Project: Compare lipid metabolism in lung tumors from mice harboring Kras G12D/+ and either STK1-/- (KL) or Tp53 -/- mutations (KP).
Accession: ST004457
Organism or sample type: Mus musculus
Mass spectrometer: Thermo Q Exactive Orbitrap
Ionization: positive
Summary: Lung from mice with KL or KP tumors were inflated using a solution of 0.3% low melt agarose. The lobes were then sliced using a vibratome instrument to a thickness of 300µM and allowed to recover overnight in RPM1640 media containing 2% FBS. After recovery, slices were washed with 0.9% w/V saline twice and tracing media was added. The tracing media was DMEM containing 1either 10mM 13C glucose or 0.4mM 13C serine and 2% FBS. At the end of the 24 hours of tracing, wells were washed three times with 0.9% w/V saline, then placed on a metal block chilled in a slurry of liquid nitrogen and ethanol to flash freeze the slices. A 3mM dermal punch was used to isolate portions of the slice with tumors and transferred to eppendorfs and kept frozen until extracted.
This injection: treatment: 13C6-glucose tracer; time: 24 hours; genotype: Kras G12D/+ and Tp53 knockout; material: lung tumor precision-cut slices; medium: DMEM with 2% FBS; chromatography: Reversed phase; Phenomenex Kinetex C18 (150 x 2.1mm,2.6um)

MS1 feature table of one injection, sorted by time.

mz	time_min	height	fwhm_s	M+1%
810.601	14.95	1.3e6	3	35
761.589	14.95	9.9e5	5	76
720.590	14.95	8.5e5	12	-
785.579	14.95	8.2e5	5	-
923.860	14.96	1.4e6	13	-
831.703	14.96	9.7e5	9	-
1004.864	14.96	7.3e5	26	-
531.462	14.96	7.2e5	6	-
626.513	14.96	6.5e5	15	-
901.726	14.97	7.1e6	20	61
913.826	14.97	5.5e6	14	46
904.795	14.97	5.1e6	16	-
917.839	14.97	2.4e6	15	65
551.503	14.97	1.8e6	27	-
674.608	14.97	1.3e6	7	55
860.676	14.97	1.3e6	6	58
930.751	14.97	1.2e6	15	-
922.857	14.97	8.8e5	12	-
695.628	14.97	7.5e5	7	60
872.682	14.97	7.2e5	4	-
623.503	14.97	6.4e5	17	-
916.836	14.98	1.7e6	12	-
1425.971	14.98	1.2e6	7	38
955.773	14.98	7.1e5	15	-
1440.991	14.99	3.7e6	7	87
1000.833	14.99	2.0e6	16	75
906.804	15.00	7.0e6	13	-
1423.964	15.00	3.8e6	6	64
599.503	15.00	3.7e6	24	-
573.487	15.00	2.1e6	7	43
554.513	15.00	2.0e6	23	-
830.699	15.00	1.9e6	9	-
921.853	15.00	1.7e6	14	-
1445.946	15.00	1.5e6	7	98
832.733	15.00	1.1e6	5	-
925.866	15.00	7.0e5	14	-
912.873	15.00	6.5e5	15	-
810.791	15.01	1.3e6	17	71
941.801	15.01	1.3e6	12	-
915.833	15.02	2.6e6	14	-
917.698	15.02	1.9e6	18	-
880.760	15.02	7.3e5	12	-
1005.868	15.03	7.6e5	8	-
871.678	15.03	7.5e5	20	-
682.670	15.04	1.0e6	6	68
797.662	15.05	1.9e6	13	51
930.792	15.05	1.0e6	13	-
865.713	15.09	2.4e6	9	-
664.660	15.09	1.3e6	7	50
1551.363	15.09	7.1e5	8	104
813.637	15.09	6.9e5	10	-
1554.374	15.10	1.6e6	8	110
637.650	15.10	1.3e6	7	-
1326.277	15.10	6.6e5	4	-
1532.394	15.11	2.6e6	7	97
1459.379	15.11	7.8e5	6	-
1447.300	15.11	6.6e5	8	114
1531.392	15.11	1.3e6	7	-
1529.381	15.11	8.2e5	7	97
614.623	15.12	5.7e6	6	47
709.692	15.12	2.6e6	8	-
1553.373	15.12	6.3e5	9	-
656.664	15.13	2.2e6	7	38
638.654	15.13	1.7e6	6	42
1480.357	15.13	1.3e6	9	84
688.600	15.14	2.8e6	6	40
1556.394	15.14	1.6e6	7	61
1477.347	15.14	1.0e6	9	122
1458.375	15.14	9.6e5	5	-
754.691	15.15	1.1e6	10	-
710.695	15.16	1.3e6	8	-
608.634	15.16	1.3e6	6	43
556.530	15.17	6.6e6	8	38
631.622	15.17	1.1e6	5	-
811.668	15.17	1.0e6	3	-
763.595	15.17	9.9e5	2	-
1326.299	15.18	2.3e6	5	101
1491.006	15.18	6.8e5	8	98
1348.279	15.19	1.8e6	5	103
921.732	15.19	9.0e5	26	-
755.695	15.19	6.3e5	12	-
716.634	15.20	1.0e6	15	-
640.639	15.20	6.9e5	7	-
698.642	15.22	5.0e6	7	48
583.566	15.22	3.9e6	6	37
565.555	15.22	3.5e6	6	38
679.669	15.23	2.0e6	6	-
1473.971	15.23	1.2e6	9	57
735.708	15.23	8.1e5	6	-
599.503	15.24	7.6e6	8	47
846.694	15.24	6.7e6	12	49
1449.980	15.24	6.2e6	7	77
869.743	15.24	5.4e6	16	33
905.757	15.24	3.1e6	26	-
849.705	15.24	2.0e6	12	54
1355.370	15.24	1.4e6	10	60
934.785	15.24	9.4e5	13	-
852.645	15.24	7.4e5	8	82
721.644	15.24	7.1e5	7	40
1350.373	15.25	3.4e6	10	129
718.634	15.25	1.2e6	8	64
1467.007	15.25	7.5e6	7	95
1471.962	15.26	2.3e6	8	91
1041.773	15.26	6.9e5	10	-
635.654	15.27	1.7e6	6	-
1352.372	15.28	4.8e6	10	78
858.790	15.28	1.8e6	14	62
919.716	15.28	7.4e5	13	-
851.712	15.28	7.2e5	15	64
798.712	15.28	6.8e5	18	72
563.539	15.28	6.5e5	10	-
1040.770	15.29	9.3e5	10	-
920.311	15.30	9.2e5	6	-
808.775	15.32	7.1e6	18	56
952.813	15.32	4.4e6	35	-
903.741	15.32	2.6e6	17	-
875.722	15.32	2.3e6	16	-
952.777	15.32	1.8e6	15	72
904.774	15.32	1.0e6	20	-
866.783	15.32	7.0e5	12	-
921.311	15.32	6.9e5	6	-
1416.990	15.33	8.8e5	11	-
976.834	15.34	3.4e6	19	72
906.756	15.34	1.9e6	33	62
956.768	15.34	6.8e5	39	62
645.613	15.35	1.1e6	6	65
647.558	15.35	9.6e5	7	46
867.787	15.35	6.6e5	15	-
905.778	15.35	6.5e5	7	-
642.603	15.36	6.3e6	7	38
647.458	15.36	1.7e6	6	-
610.575	15.36	1.5e6	6	-
921.693	15.36	1.3e6	9	-
535.508	15.36	1.2e6	16	-
791.748	15.36	7.0e5	12	-
923.729	15.36	6.5e5	14	-
1026.850	15.37	6.5e5	20	-
922.726	15.39	1.0e6	15	-
648.462	15.39	7.4e5	7	-
873.714	15.39	5.3e6	14	35
876.726	15.39	1.2e6	12	-
609.582	15.39	1.1e6	6	-
1399.964	15.39	9.0e5	10	64
1417.995	15.39	7.7e5	9	58
922.698	15.39	7.3e5	12	48
781.459	15.40	3.8e6	6	40
832.773	15.41	2.2e6	16	57
656.582	15.41	1.4e6	7	49
591.571	15.42	8.7e5	7	-
947.707	15.42	8.2e5	11	63
605.548	15.44	2.1e6	7	36
537.524	15.45	6.0e6	21	35
885.799	15.45	3.7e6	17	-
674.608	15.45	1.1e6	7	61
624.592	15.45	7.6e5	7	43
904.722	15.45	7.1e5	15	-
702.675	15.45	1.7e6	8	57
866.766	15.45	1.7e6	20	-
912.799	15.45	1.0e6	19	-
609.524	15.45	9.8e5	17	-
699.677	15.45	7.9e5	16	-
830.750	15.45	6.6e5	16	-
887.745	15.46	6.7e6	19	60
684.665	15.48	1.1e6	7	54
945.760	15.48	9.6e5	16	-
881.757	15.49	3.4e6	20	-
828.744	15.49	2.8e6	18	-
878.760	15.49	1.7e6	23	-
903.719	15.49	1.2e6	16	-
897.731	15.49	1.1e6	16	-
636.656	15.49	7.4e5	10	-
902.742	15.49	6.6e5	10	-
659.597	15.49	6.5e5	10	46
967.757	15.50	4.0e6	28	39
634.650	15.50	3.1e6	13	-
865.765	15.50	3.0e6	20	-
790.693	15.50	8.4e5	10	54
676.624	15.51	1.2e6	6	54
847.679	15.52	7.9e5	23	-
966.754	15.52	6.5e6	25	-
674.642	15.53	3.8e6	6	48
696.686	15.53	3.8e6	7	-
846.751	15.53	2.3e6	11	-
829.747	15.53	1.7e6	17	-
658.679	15.53	1.6e6	7	-
879.764	15.53	1.2e6	20	-
668.618	15.53	1.1e6	11	50
784.732	15.53	8.4e5	8	-
1493.022	15.54	8.9e5	8	92
633.581	15.55	7.1e5	10	-
1476.997	15.56	7.1e5	8	54
1443.006	15.57	2.6e6	13	90
697.689	15.57	1.8e6	7	-
573.487	15.57	1.4e6	8	47
845.748	15.58	3.9e6	11	-
1447.962	15.58	1.3e6	12	78
838.786	15.58	7.9e5	19	-
1425.979	15.59	2.3e6	12	83
694.638	15.59	1.2e6	22	-
896.751	15.59	1.8e6	9	41
